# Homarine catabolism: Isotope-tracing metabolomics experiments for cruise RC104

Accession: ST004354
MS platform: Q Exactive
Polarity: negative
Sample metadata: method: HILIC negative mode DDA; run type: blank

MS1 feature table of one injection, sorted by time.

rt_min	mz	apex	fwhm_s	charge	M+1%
23.06	156.9074	1.4e4	22	-	-
23.08	212.1310	2.9e4	54	-	-
23.08	224.9181	2.0e4	17	-	-
23.08	234.9325	1.5e4	8	-	-
23.08	211.0731	1.4e4	8	-	-
23.10	244.9031	3.9e4	28	-	-
23.10	272.9241	3.2e4	61	-	-
23.13	94.9629	6.1e4	54	-	-
23.13	190.9422	2.8e4	70	-	-
23.15	232.8955	3.2e4	57	-	-
23.15	172.0700	1.5e4	10	-	-
23.15	258.0994	1.4e4	7	-	-
23.17	294.8768	3.0e4	25	-	-
23.17	212.1327	2.8e4	6	-	-
23.17	199.0730	1.4e4	15	-	-
23.19	164.9384	7.0e4	159	-	-
23.19	214.9331	4.7e4	79	-	-
23.19	253.9022	3.1e4	23	-	-
23.19	254.9011	1.4e4	13	-	-
23.21	132.9831	7.2e4	40	-	-
23.21	206.9517	3.9e4	35	-	-
23.21	338.8955	2.0e4	28	-	-
23.21	152.0818	1.9e4	22	-	-
23.21	160.9638	1.3e4	5	-	-
23.21	173.9766	1.2e4	12	-	-
23.23	255.2326	4.5e4	10	-	-
23.23	90.9322	2.4e4	43	-	-
23.23	336.8614	1.3e4	18	-	-
23.25	241.8947	3.2e4	14	-	-
23.25	186.0664	2.3e4	62	-	-
23.25	157.0106	2.2e4	29	-	-
23.25	285.8779	2.2e4	11	-	-
23.25	125.0537	2.1e4	13	-	-
23.25	234.0991	2.0e4	26	-	-
23.25	143.0815	1.8e4	13	-	-
23.25	227.0572	1.6e4	10	-	-
23.27	118.9407	4.4e4	11	-	-
23.27	84.0441	2.5e4	43	-	-
23.30	211.9170	4.2e4	40	-	-
23.30	255.0997	2.3e4	19	-	-
